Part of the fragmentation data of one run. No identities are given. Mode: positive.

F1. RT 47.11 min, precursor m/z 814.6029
mz,intensity
184.129,834
453.877,169
500.286,152
592.283,244
596.381,281
629.367,497
676.643,159
716.544,294
755.538,154
796.588,999

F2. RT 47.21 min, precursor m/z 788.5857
mz,intensity
184.081,999
367.195,142
504.437,240
506.064,84
605.940,115
608.795,248
690.351,199
712.699,219
756.731,288
770.829,567

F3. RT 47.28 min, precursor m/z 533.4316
mz,intensity
221.133,72
309.266,281
334.216,105
378.713,293
379.449,999
457.398,160
477.092,167
490.397,78
504.861,140
515.693,119

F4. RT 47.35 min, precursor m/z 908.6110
mz,intensity
125.000,49
184.073,999
265.009,52
274.886,41
283.019,460
286.990,625
287.994,77
557.349,47
744.450,44
834.844,52

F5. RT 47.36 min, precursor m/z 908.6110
mz,intensity
282.964,160
286.977,536
288.286,84
603.620,197
627.720,104
649.524,999
667.559,101
849.826,106
852.606,113
891.664,82

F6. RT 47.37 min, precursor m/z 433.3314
mz,intensity
98.984,999
149.024,38
208.953,241
210.950,325
212.947,44
320.919,74
322.915,45

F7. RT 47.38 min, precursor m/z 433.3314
mz,intensity
148.970,70
212.120,85
259.248,142
270.164,93
297.356,84
320.915,999
322.952,340
343.103,143
344.097,226
345.397,170

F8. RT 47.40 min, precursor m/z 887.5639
mz,intensity
184.073,554
283.019,999
284.021,224
285.021,137
341.305,165
521.078,65
603.512,94
604.536,99
605.538,208
627.533,62

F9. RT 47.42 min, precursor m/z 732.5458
mz,intensity
184.012,999
184.982,283
185.967,111
578.622,61

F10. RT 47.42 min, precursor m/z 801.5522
mz,intensity
184.074,999
224.033,465
449.274,275
587.177,371
688.656,311
703.653,283
741.607,422
742.688,496
783.752,555
784.481,449

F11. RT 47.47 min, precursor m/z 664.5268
mz,intensity
183.989,999
184.984,45
327.255,38
345.107,125
608.534,35
621.584,111
647.426,32

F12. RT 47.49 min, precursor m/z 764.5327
mz,intensity
184.073,999
185.077,36
579.525,123
666.458,193

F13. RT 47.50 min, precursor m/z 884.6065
mz,intensity
184.073,151
365.105,6
722.553,140
723.558,19
884.607,999

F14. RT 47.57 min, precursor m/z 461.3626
mz,intensity
85.105,158
99.088,237
141.093,567
149.086,139
155.087,420
289.073,923
303.234,999
307.308,270
321.251,210
443.439,102

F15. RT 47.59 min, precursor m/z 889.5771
mz,intensity
549.373,141
605.483,99
628.650,262
629.600,999
647.774,250
704.709,120
758.694,72
871.339,445
872.428,89
880.478,130

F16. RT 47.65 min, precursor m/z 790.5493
mz,intensity
184.045,999
528.410,60
591.516,69
604.802,61
605.721,444
649.616,150
692.563,238
731.723,205
772.799,411
773.652,69

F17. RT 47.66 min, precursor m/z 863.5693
mz,intensity
184.075,442
604.562,178
609.668,236
623.783,259
679.561,986
758.437,161
766.826,195
805.539,159
846.011,181
846.788,999

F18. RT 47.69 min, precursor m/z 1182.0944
mz,intensity
246.996,42
326.881,42
523.429,306
580.170,95
600.936,200
625.776,205
701.109,473
1025.146,450
1049.809,60
1164.831,999

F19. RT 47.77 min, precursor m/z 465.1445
mz,intensity
145.091,97
283.151,89
302.060,104
380.236,151
403.270,105
429.685,168
431.402,212
447.344,999
448.104,545
449.271,116

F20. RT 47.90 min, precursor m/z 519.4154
mz,intensity
265.282,581
284.021,492
340.178,289
459.955,162
501.478,887
502.734,542
504.216,999

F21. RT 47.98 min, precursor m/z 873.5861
mz,intensity
138.057,37
167.091,38
184.073,674
222.014,128
224.258,40
283.019,999
334.052,38
476.804,43
518.455,42
591.534,197

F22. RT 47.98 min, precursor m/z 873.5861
mz,intensity
183.034,74
283.026,999
591.633,89
613.607,574
711.628,77
786.323,131
794.602,72
814.160,144
829.622,99
855.408,180

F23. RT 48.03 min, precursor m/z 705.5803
mz,intensity
183.980,999
184.960,273
185.980,85
686.608,48
687.588,127

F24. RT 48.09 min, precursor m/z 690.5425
mz,intensity
184.032,999
185.130,48
211.176,34
476.689,38
508.602,51
672.426,35
682.084,97

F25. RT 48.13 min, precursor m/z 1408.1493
mz,intensity
686.651,30
703.665,789
704.637,999
705.635,305
717.646,37
718.722,56
886.705,460
887.719,796
888.720,289

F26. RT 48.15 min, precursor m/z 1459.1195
mz,intensity
703.574,443
756.559,721
770.618,77
939.615,999

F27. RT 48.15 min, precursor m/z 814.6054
mz,intensity
184.050,296
298.278,166
490.547,189
582.365,208
632.008,392
703.437,241
716.678,999
755.387,450
770.175,464
796.523,526

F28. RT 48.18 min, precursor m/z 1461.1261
mz,intensity
703.598,421
704.592,434
705.638,97
756.612,519
757.589,725
758.593,187
770.648,67
939.654,619
940.649,999
941.646,303

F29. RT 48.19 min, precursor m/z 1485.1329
mz,intensity
703.624,614
704.658,73
780.590,98
781.607,95
782.597,825
796.710,93
963.662,92
964.860,214
965.690,999
966.427,40

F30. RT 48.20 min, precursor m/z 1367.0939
mz,intensity
664.585,999
678.605,95
703.627,564
717.618,44
847.613,815
886.675,41

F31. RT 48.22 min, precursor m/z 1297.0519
mz,intensity
104.107,292
125.000,37
184.073,999
594.485,277

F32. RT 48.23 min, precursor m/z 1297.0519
mz,intensity
576.493,75
594.498,999
608.574,166
703.610,875
717.809,43
777.635,443
806.609,240

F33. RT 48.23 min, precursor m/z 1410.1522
mz,intensity
125.000,52
184.073,999
185.077,219
186.077,115

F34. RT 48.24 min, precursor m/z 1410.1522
mz,intensity
703.715,307
704.606,674
705.634,999
706.651,675
707.684,310
886.744,90
887.740,349
888.698,671
889.720,710
890.659,322

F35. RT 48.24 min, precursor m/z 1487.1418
mz,intensity
703.669,385
704.648,456
705.654,95
782.640,582
783.640,735
784.653,191
797.660,85
965.780,639
966.717,999
967.699,299

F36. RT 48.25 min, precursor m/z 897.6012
mz,intensity
184.148,213
615.778,482
637.907,246
678.674,257
712.445,999
810.612,478
828.586,220
829.607,352
870.960,339
880.420,206

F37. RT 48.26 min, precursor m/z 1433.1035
mz,intensity
703.590,556
727.567,33
728.717,38
730.535,762
744.594,81
913.644,999

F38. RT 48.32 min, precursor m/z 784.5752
mz,intensity
184.022,999
185.063,263
186.060,110
207.922,46
503.287,36
521.354,34
577.737,34
643.522,48
686.500,42
725.499,46

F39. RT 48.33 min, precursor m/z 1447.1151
mz,intensity
685.580,36
703.582,517
717.662,32
743.964,47
744.610,763
758.766,46
847.677,41
927.642,999

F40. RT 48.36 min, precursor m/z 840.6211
mz,intensity
184.143,176
558.373,125
654.684,188
655.649,999
742.839,152
780.536,123
781.589,251
822.847,270
823.575,127
840.614,213

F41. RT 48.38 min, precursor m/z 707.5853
mz,intensity
125.000,68
184.073,999
185.077,381
186.077,320
187.081,76

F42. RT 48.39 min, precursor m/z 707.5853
mz,intensity
184.013,999
185.020,520
186.032,517
187.040,111
553.350,35
583.570,33
689.691,208

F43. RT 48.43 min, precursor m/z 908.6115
mz,intensity
330.002,55
389.013,234
389.983,184
390.827,46
725.597,52
726.721,55
745.706,54
848.949,117
849.720,999
850.597,621

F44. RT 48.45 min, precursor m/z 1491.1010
mz,intensity
703.691,465
704.624,252
784.702,167
786.744,336
787.707,379
788.644,999
968.919,176
969.763,356
970.777,798
971.799,704

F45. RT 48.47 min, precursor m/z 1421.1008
mz,intensity
664.597,91
665.598,33
703.672,578
718.542,777
732.677,60
756.620,65
757.665,33
821.802,33
901.628,999

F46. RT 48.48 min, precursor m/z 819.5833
mz,intensity
184.073,999
185.077,109
521.264,159

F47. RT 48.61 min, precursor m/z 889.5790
mz,intensity
477.289,49
629.668,999
663.577,49
786.556,52
815.802,61
829.615,188
846.646,66
871.670,288

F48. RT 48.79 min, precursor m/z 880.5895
mz,intensity
184.066,958
266.949,365
282.117,429
508.466,671
513.113,219
722.748,431
732.805,322
782.975,281
805.535,785
862.953,999

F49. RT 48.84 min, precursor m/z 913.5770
mz,intensity
184.073,598
283.018,999
284.022,283
285.022,222
295.241,138
313.251,247
341.305,386
369.278,270
631.556,176
653.541,182

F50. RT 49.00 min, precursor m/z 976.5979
mz,intensity
695.651,50
712.532,88
715.576,217
716.473,999
882.612,50
916.525,59
932.387,52
940.701,52
958.630,125
976.595,599

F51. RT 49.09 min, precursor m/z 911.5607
mz,intensity
282.998,435
629.608,193
651.605,999
669.655,51

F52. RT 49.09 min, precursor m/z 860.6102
mz,intensity
120.967,48
124.999,40
184.073,999
185.077,112
186.077,72
207.998,164
262.050,105
444.110,31
764.434,31

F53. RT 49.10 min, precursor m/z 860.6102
mz,intensity
184.065,292
262.063,210
603.701,274
653.604,291
675.597,999
762.633,228
773.637,700
801.810,388
842.700,315
843.609,169

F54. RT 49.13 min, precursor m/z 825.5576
mz,intensity
184.066,97
222.163,180
459.294,999
487.287,832
583.386,237
640.404,125
653.354,238
739.717,95
814.209,173
817.650,197

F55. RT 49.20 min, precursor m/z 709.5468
mz,intensity
125.000,55
184.073,999
185.077,350
186.077,285
187.081,40

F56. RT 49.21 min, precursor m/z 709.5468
mz,intensity
184.023,999
185.010,384
186.073,321
187.133,63

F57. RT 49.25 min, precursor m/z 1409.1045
mz,intensity
703.644,613
706.566,776
717.546,36
720.709,97
886.647,31
889.610,999
890.419,34

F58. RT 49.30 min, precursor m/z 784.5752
mz,intensity
184.042,999
185.016,294
186.026,117
262.082,40
725.639,57

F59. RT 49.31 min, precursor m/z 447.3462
mz,intensity
141.081,732
289.113,999
307.113,487
387.299,45
429.350,267
430.694,100
437.757,153

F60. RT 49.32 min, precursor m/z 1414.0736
mz,intensity
706.601,822
707.567,999
708.549,272
720.594,129
721.569,160
722.550,35
889.539,39
890.607,78
1354.033,43

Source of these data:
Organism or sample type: Homo sapiens
Mass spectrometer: LTQ Orbitrap Velos
Study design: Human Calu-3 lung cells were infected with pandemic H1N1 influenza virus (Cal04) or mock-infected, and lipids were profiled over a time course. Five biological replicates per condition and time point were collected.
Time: 24 h
Extract: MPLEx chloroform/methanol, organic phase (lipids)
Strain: Calu-3
Treatment: mock infection
Material: cultured lung cells, lipid extract
Method: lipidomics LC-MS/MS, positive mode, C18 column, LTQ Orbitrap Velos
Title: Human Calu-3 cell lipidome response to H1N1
